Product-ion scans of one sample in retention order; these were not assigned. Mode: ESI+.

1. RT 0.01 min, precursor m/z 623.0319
    623.032 : 100
    558.015 : 27
    541.007 : 10
    540.005 : 81
    478.984 : 4
    477.986 : 33
    475.990 : 19
    457.980 : 5
    455.983 : 16
    415.967 : 13
    413.972 : 11
    393.964 : 17
    373.957 : 4
    353.948 : 4
    351.951 : 8
    331.944 : 10
    329.950 : 4
    289.932 : 5

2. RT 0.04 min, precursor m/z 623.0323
    623.032 : 100
    558.015 : 28
    541.006 : 9
    540.004 : 84
    477.985 : 34
    475.990 : 17
    457.980 : 5
    455.984 : 15
    415.967 : 11
    413.971 : 12
    395.960 : 4
    393.964 : 19
    353.947 : 4
    351.950 : 7
    331.945 : 9
    289.932 : 6
    287.936 : 4
    269.925 : 4

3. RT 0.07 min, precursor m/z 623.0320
    623.032 : 100
    558.015 : 28
    541.007 : 9
    540.004 : 85
    478.986 : 4
    477.985 : 33
    475.990 : 19
    457.978 : 5
    455.984 : 17
    415.968 : 11
    413.972 : 12
    395.961 : 4
    393.963 : 19
    373.957 : 4
    353.947 : 4
    351.952 : 8
    331.944 : 11
    291.928 : 4
    289.931 : 6
    269.924 : 4
    125.968 : 4

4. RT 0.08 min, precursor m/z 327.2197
    327.218 : 100
    325.204 : 7
    280.930 : 6
    269.213 : 6
    260.921 : 5
    244.902 : 8
    239.169 : 7
    226.889 : 7
    211.134 : 7
    201.150 : 10
    170.086 : 7
    161.116 : 6
    157.079 : 5
    155.046 : 6
    147.095 : 9
    143.064 : 8
    142.053 : 5
    135.090 : 7
    133.077 : 15
    121.075 : 16
    119.061 : 9
    107.058 : 8
    105.044 : 12
    95.057 : 10

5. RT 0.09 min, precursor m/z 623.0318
    623.032 : 100
    558.015 : 27
    541.006 : 9
    540.004 : 80
    478.983 : 4
    477.985 : 30
    475.990 : 17
    457.980 : 4
    455.984 : 15
    415.968 : 11
    413.972 : 11
    393.964 : 16
    351.952 : 7
    331.944 : 8
    289.932 : 5

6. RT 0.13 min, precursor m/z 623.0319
    623.032 : 100
    558.016 : 25
    541.008 : 8
    540.005 : 80
    478.985 : 4
    477.987 : 28
    475.990 : 15
    457.979 : 5
    455.983 : 14
    415.967 : 11
    413.972 : 11
    393.963 : 17
    353.947 : 4
    351.951 : 7
    331.945 : 8
    291.928 : 4
    290.916 : 4
    289.932 : 4

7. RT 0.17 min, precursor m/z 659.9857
    357.195 : 17
    356.182 : 8
    355.181 : 29
    345.229 : 17
    344.219 : 17
    343.215 : 100
    342.203 : 29
    341.199 : 86
    340.188 : 13
    339.184 : 61
    327.221 : 7

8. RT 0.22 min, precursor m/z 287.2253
    240.938 : 17
    220.965 : 100
    219.969 : 68
    218.968 : 96
    208.938 : 43
    202.954 : 35
    201.958 : 41
    200.955 : 29
    192.969 : 38
    191.972 : 32
    190.972 : 73
    186.085 : 22
    184.943 : 34
    183.947 : 36
    182.944 : 49
    174.955 : 19
    173.962 : 19
    173.113 : 21
    164.973 : 27
    163.973 : 27
    162.974 : 58
    156.944 : 19
    154.945 : 31
    144.960 : 17
    127.950 : 17
    126.949 : 38
    108.936 : 22
    107.059 : 18

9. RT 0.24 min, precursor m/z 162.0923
    162.092 : 100
    160.077 : 11
    117.085 : 4
    116.082 : 53
    114.067 : 3
    103.012 : 9
    102.065 : 16
    88.047 : 3
    85.001 : 5

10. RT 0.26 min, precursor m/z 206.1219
    206.122 : 100
    178.014 : 2
    176.052 : 2
    147.043 : 19
    146.095 : 17
    141.079 : 3
    128.048 : 2
    119.045 : 13
    118.024 : 3
    116.017 : 2
    115.014 : 30
    105.043 : 2
    103.048 : 1
    101.034 : 3
    94.038 : 2
    89.031 : 10
    88.995 : 10
    88.024 : 25
    87.015 : 19
    85.000 : 11
    82.984 : 13
    74.007 : 3
    73.994 : 1
    72.998 : 4
    69.001 : 3
    58.034 : 1

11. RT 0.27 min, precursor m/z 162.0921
    162.092 : 100
    160.077 : 7
    117.085 : 5
    116.082 : 60
    103.013 : 4
    102.065 : 12
    101.033 : 7
    86.031 : 3

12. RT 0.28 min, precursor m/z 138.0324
    138.032 : 100
    136.016 : 4
    125.024 : 4
    110.034 : 14
    96.017 : 10
    95.041 : 3
    94.038 : 51
    93.029 : 18
    92.022 : 39
    80.019 : 3
    79.011 : 7
    78.004 : 12
    65.007 : 5

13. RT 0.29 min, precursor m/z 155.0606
    155.061 : 49
    137.048 : 11
    111.063 : 9
    110.058 : 60
    109.050 : 100
    95.033 : 21

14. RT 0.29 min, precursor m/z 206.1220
    206.122 : 100
    204.084 : 12
    188.088 : 6
    177.058 : 7
    176.051 : 12
    164.049 : 5
    147.044 : 17
    146.096 : 20
    145.065 : 12
    134.073 : 6
    132.054 : 5
    130.041 : 5
    129.049 : 4
    121.066 : 6
    120.062 : 5
    119.046 : 10
    115.014 : 31
    101.033 : 6
    89.032 : 7
    88.994 : 18
    88.023 : 36
    87.015 : 36
    85.000 : 18
    82.984 : 27
    82.034 : 5
    79.025 : 5
    72.996 : 8
    69.003 : 7

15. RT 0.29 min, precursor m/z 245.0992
    245.099 : 49
    230.075 : 31
    209.076 : 11
    199.090 : 6
    199.055 : 6
    187.085 : 8
    186.081 : 100
    185.072 : 6
    184.066 : 24
    183.058 : 5
    168.069 : 6
    166.053 : 4
    163.066 : 10
    155.060 : 7
    153.044 : 8
    151.065 : 14
    150.057 : 23
    149.049 : 4
    138.055 : 8
    138.032 : 5
    137.048 : 36
    136.040 : 5

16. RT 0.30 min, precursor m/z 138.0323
    138.032 : 100
    136.017 : 4
    125.023 : 3
    110.034 : 13
    96.017 : 7
    95.042 : 3
    94.038 : 59
    93.029 : 16
    92.022 : 45
    79.012 : 7
    78.005 : 12
    65.008 : 5

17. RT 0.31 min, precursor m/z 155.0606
    155.061 : 49
    137.048 : 12
    111.063 : 7
    110.057 : 67
    109.050 : 100
    95.033 : 25
    68.018 : 4

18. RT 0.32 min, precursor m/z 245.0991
    245.100 : 55
    230.074 : 31
    209.076 : 12
    199.090 : 7
    187.083 : 11
    186.082 : 100
    185.073 : 10
    184.066 : 28
    183.058 : 5
    169.052 : 4
    168.069 : 6
    163.066 : 7
    155.060 : 9
    155.035 : 4
    153.046 : 5
    151.065 : 7
    150.058 : 24
    138.033 : 7
    137.048 : 37
    84.999 : 6

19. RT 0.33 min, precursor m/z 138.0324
    138.032 : 100
    136.016 : 4
    125.023 : 4
    120.018 : 2
    110.034 : 13
    96.017 : 8
    95.040 : 4
    94.037 : 53
    93.029 : 16
    92.022 : 41
    80.020 : 2
    79.012 : 6
    78.004 : 11
    67.022 : 2
    65.007 : 4

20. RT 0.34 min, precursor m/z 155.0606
    155.060 : 54
    137.049 : 7
    111.063 : 7
    110.058 : 61
    109.050 : 100
    95.033 : 19
    68.018 : 4

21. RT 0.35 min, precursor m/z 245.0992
    245.099 : 52
    231.075 : 4
    230.075 : 35
    209.074 : 10
    199.090 : 6
    197.074 : 4
    187.084 : 9
    186.081 : 100
    185.071 : 9
    184.066 : 30
    183.059 : 6
    169.054 : 5
    168.068 : 6
    167.057 : 4
    166.053 : 4
    163.065 : 8
    157.051 : 4
    155.061 : 11
    153.044 : 5
    151.066 : 11
    150.058 : 20
    138.054 : 6
    138.034 : 5
    137.049 : 35
    136.040 : 5
    111.042 : 5
    110.033 : 4
    84.017 : 6

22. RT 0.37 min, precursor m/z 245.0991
    245.100 : 46
    231.075 : 4
    230.074 : 28
    218.115 : 9
    209.076 : 15
    199.090 : 7
    197.073 : 5
    189.086 : 7
    187.085 : 14
    186.082 : 100
    185.073 : 8
    184.065 : 18
    183.059 : 6
    176.077 : 5
    169.054 : 4
    168.069 : 5
    167.063 : 6
    166.055 : 7
    163.068 : 9
    155.061 : 7
    153.045 : 6
    151.064 : 11
    150.057 : 25
    149.050 : 6
    138.052 : 7
    137.048 : 33

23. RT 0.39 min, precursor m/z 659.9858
    658.371 : 34
    657.369 : 100
    355.180 : 7
    343.212 : 21
    341.199 : 16
    339.184 : 11
    160.014 : 5

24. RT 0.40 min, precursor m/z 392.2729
    392.273 : 100
    390.260 : 5
    374.262 : 5
    338.192 : 5
    309.995 : 6
    270.962 : 5
    201.875 : 5
    177.067 : 7
    159.060 : 5
    159.016 : 5
    145.077 : 6
    132.071 : 5
    131.062 : 7
    119.061 : 5
    107.062 : 7
    84.930 : 5

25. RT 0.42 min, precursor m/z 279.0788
    279.079 : 12
    213.097 : 23
    205.029 : 5
    204.027 : 54
    186.015 : 35
    155.990 : 45
    125.065 : 6
    124.063 : 100
    122.047 : 9
    108.018 : 56
    92.022 : 28

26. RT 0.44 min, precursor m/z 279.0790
    279.079 : 11
    213.097 : 20
    204.027 : 46
    186.015 : 32
    155.990 : 44
    125.066 : 6
    124.063 : 100
    122.047 : 9
    109.022 : 4
    108.018 : 60
    95.033 : 6
    92.022 : 34

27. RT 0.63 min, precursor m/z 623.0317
    623.032 : 100
    558.015 : 28
    541.007 : 10
    540.004 : 87
    478.984 : 4
    477.986 : 30
    475.989 : 18
    457.978 : 5
    455.983 : 17
    415.966 : 12
    413.971 : 11
    393.963 : 18
    353.946 : 4
    351.952 : 7
    331.944 : 9
    290.915 : 4
    289.932 : 6
    269.924 : 4

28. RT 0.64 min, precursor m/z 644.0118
    644.009 : 25
    602.027 : 13
    357.183 : 4
    345.235 : 5
    344.219 : 5
    343.214 : 28
    342.198 : 8
    341.200 : 36
    340.184 : 5
    339.184 : 17
    329.233 : 8
    328.225 : 20
    327.220 : 100
    326.209 : 8
    325.202 : 22

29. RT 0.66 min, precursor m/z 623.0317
    623.031 : 100
    558.014 : 26
    541.006 : 8
    540.004 : 83
    478.985 : 4
    477.985 : 32
    475.990 : 18
    457.979 : 5
    455.983 : 16
    415.967 : 11
    413.970 : 11
    395.960 : 4
    393.964 : 18
    373.959 : 4
    351.951 : 8
    331.944 : 9
    291.927 : 4
    290.915 : 4
    289.931 : 5

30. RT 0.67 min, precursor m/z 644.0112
    644.012 : 33
    602.026 : 9
    345.229 : 4
    344.221 : 4
    343.216 : 33
    342.201 : 5
    341.201 : 32
    340.190 : 5
    339.181 : 37
    329.231 : 4
    328.226 : 17
    327.222 : 100
    326.211 : 8
    325.205 : 20
    160.017 : 4

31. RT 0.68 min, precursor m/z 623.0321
    623.032 : 100
    558.015 : 26
    541.007 : 9
    540.004 : 78
    478.983 : 4
    477.986 : 30
    475.990 : 17
    457.979 : 5
    455.983 : 16
    415.967 : 10
    413.971 : 10
    393.964 : 17
    353.948 : 4
    351.951 : 7
    331.945 : 7
    290.916 : 4
    289.932 : 5
    269.925 : 4

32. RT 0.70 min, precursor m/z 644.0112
    644.009 : 25
    602.028 : 6
    344.222 : 8
    343.212 : 25
    342.207 : 5
    341.200 : 38
    340.187 : 5
    339.184 : 31
    329.236 : 11
    328.221 : 24
    327.220 : 100
    326.205 : 7
    325.203 : 26
    323.192 : 6

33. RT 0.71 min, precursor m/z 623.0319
    623.032 : 100
    558.015 : 28
    541.007 : 10
    540.004 : 84
    478.987 : 4
    477.985 : 33
    475.990 : 19
    457.978 : 5
    455.983 : 17
    415.967 : 13
    413.972 : 11
    393.964 : 19
    353.947 : 5
    351.951 : 8
    331.945 : 9
    291.927 : 4
    290.916 : 4
    289.931 : 6
    269.925 : 4

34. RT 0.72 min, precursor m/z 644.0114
    644.013 : 24
    602.025 : 14
    343.216 : 20
    342.204 : 8
    341.200 : 32
    340.190 : 8
    339.183 : 24
    329.231 : 8
    328.223 : 17
    327.220 : 100
    326.208 : 6
    325.205 : 24

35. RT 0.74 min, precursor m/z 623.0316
    623.032 : 100
    558.015 : 29
    541.006 : 10
    540.004 : 80
    477.986 : 34
    475.990 : 20
    457.980 : 5
    455.983 : 15
    415.967 : 12
    413.971 : 12
    395.961 : 4
    393.964 : 19
    351.952 : 8
    331.944 : 10
    290.916 : 4
    289.932 : 6

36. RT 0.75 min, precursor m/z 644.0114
    644.009 : 21
    602.020 : 8
    343.215 : 30
    342.203 : 7
    341.201 : 32
    340.183 : 5
    339.184 : 24
    329.230 : 10
    328.222 : 25
    327.219 : 100
    326.205 : 7
    325.205 : 21
    323.187 : 6

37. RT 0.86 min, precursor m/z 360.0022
    358.244 : 16
    357.192 : 13
    344.248 : 100
    326.236 : 15
    267.196 : 12
    225.146 : 13
    197.121 : 14
    185.113 : 23
    183.100 : 20
    173.114 : 25
    171.095 : 18
    169.081 : 16
    163.130 : 14
    163.089 : 13
    161.113 : 21
    159.098 : 26
    157.078 : 25
    149.112 : 15
    148.091 : 13
    147.097 : 22
    145.079 : 19
    133.078 : 23
    121.077 : 21
    119.061 : 26
    109.075 : 28
    107.060 : 22
    105.044 : 29
    93.042 : 35

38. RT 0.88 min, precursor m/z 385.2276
    385.227 : 100
    383.212 : 10
    359.181 : 9
    352.239 : 6
    349.059 : 5
    327.223 : 19
    326.205 : 8
    325.203 : 25
    289.988 : 6
    149.111 : 8
    147.094 : 8
    145.083 : 7
    133.077 : 13
    131.062 : 8
    125.073 : 6
    123.053 : 15
    107.060 : 13
    105.044 : 10
    95.058 : 10
    93.042 : 7
    91.025 : 7

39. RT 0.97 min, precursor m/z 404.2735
    404.273 : 100
    390.212 : 20
    357.121 : 3
    345.217 : 3
    344.216 : 3
    343.214 : 6
    342.198 : 4
    323.161 : 4
    316.863 : 3
    301.135 : 3
    291.122 : 3
    273.107 : 3
    245.097 : 3
    214.896 : 4
    203.096 : 3
    193.006 : 3
    183.099 : 4
    173.114 : 3
    169.083 : 4
    161.076 : 3
    159.101 : 3
    159.009 : 3
    145.079 : 5
    143.065 : 3
    133.078 : 5
    105.044 : 3
    95.060 : 4
    58.036 : 4

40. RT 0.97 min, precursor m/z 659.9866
    361.227 : 9
    360.217 : 5
    359.215 : 20
    357.197 : 18
    356.181 : 9
    355.178 : 27
    346.241 : 5
    345.230 : 10
    344.217 : 23
    343.215 : 100
    342.203 : 21
    341.200 : 81
    340.187 : 14
    339.182 : 40
    327.217 : 16
    325.206 : 4

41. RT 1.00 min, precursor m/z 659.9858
    359.211 : 11
    358.194 : 4
    357.196 : 22
    356.185 : 11
    355.178 : 27
    346.233 : 6
    345.226 : 14
    344.220 : 21
    343.215 : 100
    342.204 : 24
    341.200 : 92
    340.187 : 8
    339.185 : 50
    328.221 : 5
    327.222 : 16
    325.203 : 6

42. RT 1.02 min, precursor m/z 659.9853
    359.211 : 8
    357.192 : 13
    356.188 : 7
    355.179 : 25
    353.201 : 5
    345.231 : 11
    344.218 : 13
    343.215 : 100
    342.203 : 14
    341.199 : 85
    340.188 : 8
    339.185 : 41
    327.221 : 11
    325.204 : 7

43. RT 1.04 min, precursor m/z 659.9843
    359.208 : 15
    358.203 : 6
    357.194 : 23
    356.184 : 7
    355.179 : 30
    345.232 : 12
    344.219 : 25
    343.216 : 100
    342.201 : 17
    341.200 : 97
    340.189 : 17
    339.184 : 46
    328.219 : 6
    327.222 : 21
    325.211 : 8

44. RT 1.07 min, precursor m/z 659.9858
    359.210 : 29
    357.196 : 17
    356.183 : 6
    355.181 : 25
    353.162 : 4
    345.228 : 14
    344.219 : 25
    343.215 : 81
    342.204 : 19
    341.199 : 100
    340.191 : 13
    339.182 : 57
    338.162 : 4
    328.228 : 4
    327.218 : 17

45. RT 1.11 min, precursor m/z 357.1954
    357.197 : 100
    355.180 : 50
    330.216 : 7
    278.161 : 7
    253.184 : 8
    223.133 : 8
    201.113 : 8
    197.118 : 11
    187.131 : 9
    185.114 : 8
    168.076 : 7
    167.064 : 9
    166.100 : 7
    159.097 : 17
    155.067 : 8
    147.099 : 11
    147.057 : 9
    145.042 : 7
    143.065 : 7
    133.077 : 9
    131.063 : 11
    121.078 : 9
    119.061 : 8
    107.058 : 8
    105.045 : 10
    95.058 : 7
    95.023 : 8
    93.043 : 7

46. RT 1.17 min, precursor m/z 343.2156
    343.216 : 100
    341.201 : 37
    341.162 : 4
    304.252 : 6
    187.131 : 5
    176.127 : 5
    174.109 : 5
    171.096 : 10
    169.083 : 6
    161.112 : 26
    161.077 : 5
    159.095 : 4
    157.082 : 5
    150.107 : 6
    149.077 : 9
    147.097 : 10
    145.081 : 9
    135.057 : 5
    133.076 : 9
    121.079 : 10
    119.063 : 15
    109.071 : 7
    107.059 : 6
    105.043 : 11
    95.057 : 8
    93.041 : 6
    91.028 : 13
    81.041 : 11

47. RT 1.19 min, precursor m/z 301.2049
    201.148 : 29
    173.113 : 48
    171.097 : 33
    169.083 : 32
    161.113 : 44
    159.099 : 53
    157.079 : 45
    151.090 : 28
    149.111 : 37
    149.074 : 37
    147.095 : 87
    145.078 : 56
    143.063 : 40
    137.074 : 24
    135.095 : 29
    135.057 : 26
    133.077 : 41
    131.062 : 24
    121.077 : 77
    119.061 : 97
    117.044 : 30
    109.074 : 30
    107.060 : 90
    105.043 : 100
    95.057 : 35
    93.042 : 81
    91.026 : 29
    81.041 : 25

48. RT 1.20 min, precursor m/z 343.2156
    343.215 : 100
    341.199 : 42
    304.248 : 6
    267.198 : 5
    213.146 : 5
    199.129 : 8
    189.146 : 4
    188.129 : 5
    185.114 : 5
    173.112 : 6
    171.095 : 7
    161.113 : 15
    159.095 : 8
    157.082 : 9
    151.090 : 6
    149.109 : 5
    147.094 : 5
    145.078 : 12
    135.095 : 8
    133.078 : 12
    121.076 : 6
    119.063 : 7
    109.074 : 8
    107.060 : 6
    105.043 : 13
    95.057 : 5
    91.027 : 6
    67.022 : 4

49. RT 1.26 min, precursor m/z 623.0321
    623.032 : 100
    559.019 : 4
    558.016 : 27
    541.006 : 9
    540.004 : 78
    477.985 : 30
    475.989 : 16
    457.980 : 5
    455.983 : 14
    415.966 : 10
    413.972 : 12
    393.964 : 16
    351.953 : 7
    331.945 : 9
    289.931 : 5

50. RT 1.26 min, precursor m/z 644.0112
    644.006 : 19
    602.023 : 13
    344.217 : 8
    343.216 : 24
    342.205 : 6
    341.200 : 40
    340.186 : 7
    339.186 : 21
    329.232 : 8
    328.223 : 24
    327.220 : 100
    325.205 : 21

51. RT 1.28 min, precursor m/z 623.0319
    623.031 : 100
    558.014 : 30
    541.006 : 10
    540.004 : 86
    478.983 : 4
    477.985 : 35
    475.989 : 21
    457.980 : 6
    455.984 : 18
    415.967 : 12
    413.971 : 13
    395.962 : 4
    393.964 : 19
    353.947 : 5
    351.952 : 8
    333.940 : 4
    331.944 : 10
    291.928 : 4
    290.917 : 4
    289.932 : 5
    269.924 : 4
    125.968 : 4

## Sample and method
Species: Sarcophyton glaucum
Acquired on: maXis
Run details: strain: S. glaucum clade F; method: C18 reverse phase, ESI positive, maXis; latitude and longitude as deposited: 7.83 N, 134.52 E; extract: dichloromethane-methanol (1:1); material: soft coral crude extract
Title: Sarcophyton coral samples from Palau
Tags: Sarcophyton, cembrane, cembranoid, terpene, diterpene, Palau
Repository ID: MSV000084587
